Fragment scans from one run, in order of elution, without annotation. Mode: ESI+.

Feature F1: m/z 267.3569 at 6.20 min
M/Z: 125.1002 147.1161 149.1064 151.1128 153.1178 161.1188 173.0670 175.0828 179.1048 189.0918 191.0955 193.1006 217.1003 235.1099
I(rel): 31 39 70 46 22 44 29 33 75 74 75 35 69 100

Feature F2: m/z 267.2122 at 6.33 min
M/Z: 149.1360 153.0715 161.0222 168.0609 179.0584 189.0932 191.1581 193.1697 197.0676 209.1049 217.1342 223.0672 247.0679 249.1059
I(rel): 97 78 45 66 47 65 56 69 67 47 43 56 100 77

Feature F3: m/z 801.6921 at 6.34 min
M/Z: 367.2344 371.0803 383.1849 436.2027 454.2560 472.1651 554.1423 571.2490 656.3385 684.3682 685.4838 766.4606 783.4467 784.3978
I(rel): 18 19 15 21 25 15 21 18 26 59 15 23 100 40

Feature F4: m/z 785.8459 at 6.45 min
M/Z: 254.1290 325.2856 367.2063 438.2339 456.2486 484.1780 538.2181 555.2570 556.3103 640.2990 668.3487 669.3474 767.4304 768.4353
I(rel): 28 18 33 62 26 20 21 80 24 21 79 35 100 40

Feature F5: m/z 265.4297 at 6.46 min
M/Z: 125.1168 135.1271 149.1176 155.0731 163.1033 167.0371 177.1412 191.1421 201.1478 205.1206 209.1225 219.1335 221.2292 247.1163
I(rel): 15 13 10 51 9 14 13 51 11 12 23 100 11 59

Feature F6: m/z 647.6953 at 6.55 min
M/Z: 500.2763 557.3065 558.2384 575.3640 585.2601 601.3162 602.3192 603.2710 604.2537 611.2427 612.3058 619.3033 629.2778 630.3038
I(rel): 9 26 7 9 15 25 8 100 29 11 8 15 84 30

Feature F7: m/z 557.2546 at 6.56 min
M/Z: 497.0403 513.0286 525.0185 526.0043 527.0099 527.9298 529.0269 530.0028 539.0043 539.9661 540.9729 541.9563 542.9444 544.0024
I(rel): 9 6 91 73 29 5 17 8 48 16 4 100 33 8

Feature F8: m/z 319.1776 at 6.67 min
M/Z: 287.0016 287.9808 305.0057 306.0723
I(rel): 100 11 13 2

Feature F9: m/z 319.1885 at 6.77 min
M/Z: 286.9707 287.9797 304.9719 305.9875
I(rel): 100 17 10 2

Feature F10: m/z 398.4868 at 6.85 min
M/Z: 121.1306 145.0045 157.0730 211.1042 219.1101 220.1281 279.1779 327.2151 332.1922 378.4352 382.2153 383.2784 388.1157 388.6692
I(rel): 45 34 45 33 33 28 32 41 33 36 44 32 28 100

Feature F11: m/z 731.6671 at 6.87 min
M/Z: 491.2941 493.3919 509.2573 510.2530 569.2695 570.3400 671.3066 671.7585 672.2806 673.2588
I(rel): 3 1 4 4 2 2 100 1 38 11

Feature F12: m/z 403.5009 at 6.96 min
M/Z: 235.1389 241.1409 259.1608 337.2475 339.1935 345.1586 349.1800 355.2304 356.2250 367.2404 368.2233 373.2109 385.2244 386.2757
I(rel): 8 12 8 9 10 9 19 17 8 66 17 13 100 21

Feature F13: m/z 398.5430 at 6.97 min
M/Z: 241.1682 253.1553 257.1424 259.1991 271.1381 327.1890 335.2125 339.1823 345.2109 353.2328 357.2188 363.1940 381.2177 382.2235
I(rel): 11 12 8 10 9 17 12 16 26 25 10 47 100 7

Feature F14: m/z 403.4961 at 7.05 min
M/Z: 259.1159 327.2471 331.2024 339.2017 345.1867 349.2446 355.2162 367.2296 368.2507 373.2755 385.2331 386.2794 395.6841 396.1717
I(rel): 8 8 7 12 7 21 23 76 16 11 100 22 20 8

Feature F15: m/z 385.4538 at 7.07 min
M/Z: 223.1870 227.1697 235.2001 239.1663 241.1896 253.1048 257.1295 259.1299 325.2138 331.1717 349.1951 350.2148 367.2489 368.2093
I(rel): 12 6 6 6 16 10 11 17 7 7 23 8 100 23

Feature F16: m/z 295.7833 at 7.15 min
M/Z: 125.0822 137.1013 149.1111 153.0519 155.1022 161.1447 167.0985 175.1327 189.1037 193.1107 207.0770 217.1611 245.1256 263.1465
I(rel): 25 25 24 51 48 28 25 26 46 85 67 37 41 100

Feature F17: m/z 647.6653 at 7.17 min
M/Z: 500.3370 557.2960 585.3159 601.3926 603.2943 604.2860 611.3092 619.2499 619.4208 628.8737 629.2937 630.0216 630.2823 631.2596
I(rel): 9 17 18 14 100 30 11 9 7 7 64 7 20 15

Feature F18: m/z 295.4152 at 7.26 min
M/Z: 109.1256 125.1078 135.1410 151.0883 153.0741 155.0566 163.1938 167.0623 189.1134 193.0722 207.0834 217.1347 245.1243 263.1108
I(rel): 30 28 30 40 32 57 32 27 40 100 64 39 49 75

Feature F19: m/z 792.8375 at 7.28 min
M/Z: 437.2638 463.2479 534.2445 647.3403 648.3106 744.4352 745.4506 756.4430 757.4612 762.4163 763.4703 774.4106 775.4154 776.4553
I(rel): 14 7 8 16 5 7 4 12 10 18 4 100 40 9

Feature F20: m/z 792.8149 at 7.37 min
M/Z: 437.3326 463.2498 534.2444 629.3311 647.3533 648.3322 744.4086 756.4182 757.4813 758.4329 762.4518 774.4360 775.4331 776.4163
I(rel): 8 5 6 4 13 5 5 12 5 4 8 100 36 11

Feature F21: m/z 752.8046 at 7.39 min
M/Z: 320.1241 321.1490 432.8063 433.1893 434.3021 451.2053 522.2533 523.2242 617.3470 635.2993 636.2536 734.4358 735.3950 736.4150
I(rel): 9 2 2 11 2 9 65 20 2 69 16 100 51 2

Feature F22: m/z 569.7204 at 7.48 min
M/Z: 353.2274 354.2156 509.2644 510.2548 511.2910
I(rel): 12 3 100 28 6

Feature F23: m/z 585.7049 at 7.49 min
M/Z: 260.9969 338.0686 369.1082 451.3345 462.2406 525.2310 526.2103 526.6718 527.1464 553.0050 554.9796 556.0142 568.2306 572.9600
I(rel): 20 10 10 4 5 100 37 7 11 4 17 5 3 4

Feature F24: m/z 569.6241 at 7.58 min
M/Z: 353.1948 354.2002 507.4516 508.2659 509.3084 510.2870 511.2542 524.9207 535.0117 539.0244 551.3254 552.2766 552.9935 554.0685
I(rel): 10 3 2 2 100 32 7 1 9 5 3 1 11 1

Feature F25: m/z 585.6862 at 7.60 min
M/Z: 338.1424 344.1536 357.0838 361.1814 362.1130 388.1343 401.2891 470.1636 471.1243 474.2442 475.3095 543.0624 554.9459 568.9833
I(rel): 19 17 19 95 13 12 19 100 26 56 12 19 28 50

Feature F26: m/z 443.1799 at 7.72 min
M/Z: 186.1213 214.1241 261.1876 337.1764 343.2518 385.1559 398.1490 405.2672 407.2705 423.2698 424.1198 424.3017 425.2453 426.2417
I(rel): 16 91 100 12 12 12 15 17 12 60 28 15 71 16

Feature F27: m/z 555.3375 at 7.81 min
M/Z: 496.9945 497.9629 499.0880 522.0690 523.0294 523.9996 525.0326 525.9742 526.9455 527.9869 536.9081 538.2318 539.0267 541.9611
I(rel): 12 6 6 4 100 33 13 5 17 5 8 5 7 8

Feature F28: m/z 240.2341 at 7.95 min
M/Z: 126.0843 132.9600 161.1641 168.9593 183.2062 209.1467 209.9594 221.0388 222.0324 229.0219 237.0246
I(rel): 29 27 52 34 31 32 27 100 27 38 33

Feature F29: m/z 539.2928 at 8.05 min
M/Z: 455.0143 465.0737 483.0495 484.0078 492.9941 493.9853 495.0427 496.0438 511.0102 511.9886 513.0065 520.9794 521.9537 522.9600
I(rel): 6 5 23 5 25 8 15 3 100 33 9 10 4 2

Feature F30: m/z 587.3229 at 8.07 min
M/Z: 302.9927 331.0297 331.9744 522.9474 527.0468 531.0868 543.0292 554.9966 555.9668 557.0079 559.9965 569.0126 570.9717 571.9656
I(rel): 2 12 4 5 8 2 2 100 36 7 2 3 4 3

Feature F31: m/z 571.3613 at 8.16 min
M/Z: 230.9108 496.9595 511.0113 512.0159 512.9200 529.0385 539.0048 540.0444 540.9907 542.0438 546.5554 555.9731 556.9385 557.9716
I(rel): 1 1 34 13 3 1 16 9 10 1 1 100 33 10

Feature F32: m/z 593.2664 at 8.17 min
M/Z: 467.2151 534.0861 546.9402 558.9630 560.9169 561.9309 563.0107 565.0045 571.0219 574.1100 575.2823 576.1304 578.0055 578.9362
I(rel): 17 29 81 18 22 100 88 90 19 21 35 50 47 26

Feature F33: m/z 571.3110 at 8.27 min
M/Z: 511.0398 521.0201 522.0215 523.0168 525.0180 526.0592 539.0215 539.9862 540.9913 553.0132 554.0217 554.9949 555.9625 556.9463
I(rel): 9 10 21 13 32 12 12 11 6 100 39 12 26 9

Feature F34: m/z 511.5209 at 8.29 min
M/Z: 214.0959 215.0591 232.0679 280.2483 298.1103 383.2394 400.2370 479.1469 483.0320 493.3157 494.2642 495.2628 495.8354 496.2820
I(rel): 83 11 14 4 3 8 9 4 3 11 100 31 5 4

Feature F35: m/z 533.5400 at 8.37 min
M/Z: 301.1989 363.1187 386.2844 387.2421 388.2701 405.2692 406.2887 488.2799 489.3001 490.3261 500.2935 515.2374 516.2388 517.2356
I(rel): 8 7 7 39 12 57 14 100 31 5 6 6 77 21

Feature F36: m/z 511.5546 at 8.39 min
M/Z: 214.0821 215.0722 232.0925 365.2041 400.1971 465.0904 466.1106 483.0397 484.0321 493.2012 493.7426 494.2416 495.2847 496.2379
I(rel): 53 14 12 13 7 5 4 12 4 7 4 100 33 4

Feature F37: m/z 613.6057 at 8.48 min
M/Z: 354.2153 362.1361 381.2790 407.1661 466.3801 467.2867 468.3293 485.2716 486.2745 568.2632 569.3092 570.2537 596.2578 597.2607
I(rel): 12 9 8 21 16 52 13 81 15 78 28 9 100 30

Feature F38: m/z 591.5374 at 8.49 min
M/Z: 214.1103 215.1078 232.1138 233.1617 234.1721 271.1988 332.2498 360.2467 361.1203 445.2937 453.1185 573.2627 574.2590 575.2748
I(rel): 41 10 100 69 9 9 27 69 9 27 12 34 98 35

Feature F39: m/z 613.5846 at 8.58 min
M/Z: 354.3054 407.1385 466.3593 467.2885 485.2739 486.3190 516.0457 568.2969 569.2434 570.2885 594.1405 595.0752 596.3053 597.2693
I(rel): 14 17 18 52 90 30 14 95 36 12 13 14 100 33

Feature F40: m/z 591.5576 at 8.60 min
M/Z: 214.0887 232.1121 233.1499 234.1811 332.2672 360.2531 445.2301 561.9928 572.2964 573.2907 573.7799 574.2287 575.2717 577.9811
I(rel): 24 61 59 14 22 58 21 23 22 59 19 100 40 23

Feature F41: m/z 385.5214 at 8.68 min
M/Z: 201.1913 211.1491 223.1250 237.1331 241.1141 253.1655 255.1088 259.1514 273.2175 309.1494 349.1933 355.3001 367.2189 368.2517
I(rel): 9 7 8 7 13 14 10 11 13 7 24 9 100 26

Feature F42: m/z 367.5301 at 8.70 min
M/Z: 223.1373 235.1704 239.1615 241.1445 253.1379 255.1899 259.0973 291.1946 293.2026 309.1581 321.2381 331.2218 349.2250 350.2753
I(rel): 49 23 22 52 41 25 22 29 24 33 28 26 100 35

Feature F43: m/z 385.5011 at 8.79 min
M/Z: 223.1699 239.2010 241.1581 253.1716 255.1504 259.1484 271.1386 273.1953 309.2100 337.2498 349.2125 355.2390 367.2473 368.2153
I(rel): 7 8 19 11 10 9 9 8 8 6 21 9 100 20

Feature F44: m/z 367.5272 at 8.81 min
M/Z: 223.1501 239.1509 241.1382 253.1826 255.1615 259.1437 293.2341 295.1698 307.2221 309.2277 331.1768 339.2008 349.2373 350.2074
I(rel): 22 15 21 15 18 17 18 17 15 25 18 15 100 21

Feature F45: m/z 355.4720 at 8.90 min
M/Z: 185.1310 187.1328 211.1854 227.1798 241.1529 253.1171 259.2064 295.2257 309.2274 313.2409 319.2253 336.3579 337.2053 338.2553
I(rel): 12 13 17 14 12 21 18 20 13 26 19 16 100 18

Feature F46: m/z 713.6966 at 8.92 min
M/Z: 523.2281 567.3392 568.2550 569.3370 585.3284 586.2733 587.2848 599.2347 668.3201 669.3551 695.3420 696.3171 697.3549 698.3297
I(rel): 26 73 28 44 74 27 28 52 100 45 61 85 35 20

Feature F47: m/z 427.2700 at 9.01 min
M/Z: 147.1013 159.1014 173.1064 174.1006 175.1314 186.1517 196.1238 214.0993 243.1694 244.1810 245.1765 246.1715 314.1348 315.1449
I(rel): 2 3 16 14 2 2 10 14 3 3 100 15 23 3

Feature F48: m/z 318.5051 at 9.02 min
M/Z: 219.0321 238.1493 251.9601 252.2850 264.2292 265.2510 270.2365 282.2548 283.3070 299.1624 300.2779 301.1234 301.3014 303.8028
I(rel): 18 2 2 5 4 7 8 63 12 2 100 13 8 2

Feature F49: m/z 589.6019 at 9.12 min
M/Z: 325.1622 330.2826 357.1788 421.2685 442.2888 443.2950 444.2990 461.3037 462.2724 544.2949 545.2797 571.3453 572.2500 573.2667
I(rel): 10 14 12 8 16 37 14 75 15 100 31 9 82 30

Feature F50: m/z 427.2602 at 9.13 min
M/Z: 161.1080 173.1194 174.1070 196.1273 210.1939 214.1127 231.1972 245.1804 246.2201 297.1375 314.1324 407.2419 408.2144 409.1352
I(rel): 4 25 22 18 5 14 9 100 16 4 24 18 6 6

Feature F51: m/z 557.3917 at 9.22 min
M/Z: 496.9611 511.0598 513.0958 513.9941 524.1176 525.0369 526.0374 527.0393 528.1470 529.1492 539.0307 540.0586 541.0080
I(rel): 1 2 3 1 1 40 37 10 3 1 100 27 6

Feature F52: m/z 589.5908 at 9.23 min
M/Z: 330.1833 442.3263 443.2612 461.3462 462.3115 544.2683 545.3525 555.9910 557.0956 558.1118 570.0109 571.1023 572.3129 573.2579
I(rel): 27 20 36 92 21 100 26 16 15 16 15 30 80 27

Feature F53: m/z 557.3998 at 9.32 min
M/Z: 214.0856 287.0219 345.2032 485.2861 511.0606 513.0944 514.1014 525.0300 526.0427 527.0298 528.0967 539.0229 540.0178 541.0226
I(rel): 3 5 2 3 2 8 2 35 34 11 3 100 30 9

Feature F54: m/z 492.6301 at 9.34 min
M/Z: 273.0979 276.1198 294.0535 367.3365 438.2594 455.2934 456.3032 457.3118 458.2557 473.2644 474.2827 475.2610 476.2563 484.7107
I(rel): 3 4 4 4 3 5 34 15 6 12 100 33 6 3

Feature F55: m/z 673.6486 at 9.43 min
M/Z: 214.0958 232.1153 247.1298 373.2527 509.3582 511.3168 517.2094 518.2133 637.3119 638.3722 654.3376 655.3624 656.3256 657.2856
I(rel): 8 9 8 8 9 9 48 17 8 15 61 63 100 30

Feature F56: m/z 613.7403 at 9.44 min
M/Z: 279.1541 325.0481 466.2561 467.2951 485.2872 486.2783 568.3419 569.2458 570.1451 587.4596 592.0732 596.2727 597.3849 603.6375
I(rel): 6 7 13 25 39 6 56 15 7 6 6 100 15 8

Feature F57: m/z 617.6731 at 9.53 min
M/Z: 214.0951 232.1203 261.2186 283.1804 317.2502 358.1825 368.2290 386.2550 453.3046 471.2687 599.3066 600.2754 601.3289 602.3246
I(rel): 12 29 46 9 26 9 12 33 12 24 36 100 27 11

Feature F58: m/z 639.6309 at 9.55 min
M/Z: 382.2654 405.1448 493.2878 494.2981 495.2586 511.3083 512.3248 513.2941 594.2838 595.3163 596.3394 622.2938 623.2719 624.3181
I(rel): 8 11 46 20 8 61 22 23 100 31 36 76 24 23

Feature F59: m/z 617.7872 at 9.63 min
M/Z: 214.0789 232.1273 261.2008 299.1799 317.2692 360.2941 386.3156 388.2231 471.2982 473.2380 599.3090 600.3181 601.2654 602.2860
I(rel): 21 53 80 20 31 18 19 28 27 17 36 100 65 63

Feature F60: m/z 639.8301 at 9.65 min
M/Z: 390.1375 493.2707 494.2854 495.2791 511.3007 512.3022 513.3041 594.2886 595.3397 596.3158 597.3671 622.2914 623.2882 624.2989
I(rel): 12 36 24 44 51 18 80 63 23 100 12 57 16 55

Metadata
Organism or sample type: Fungi
Mass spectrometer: amaZon X
Preparation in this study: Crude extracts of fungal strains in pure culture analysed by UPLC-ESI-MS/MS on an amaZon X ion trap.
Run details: material: crude extract of pure fungal culture; setting: root endosphere isolate; method: UPLC-ESI-MS/MS, amaZon X
Title: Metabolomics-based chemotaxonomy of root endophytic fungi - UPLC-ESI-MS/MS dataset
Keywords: Endophytes, Fungi
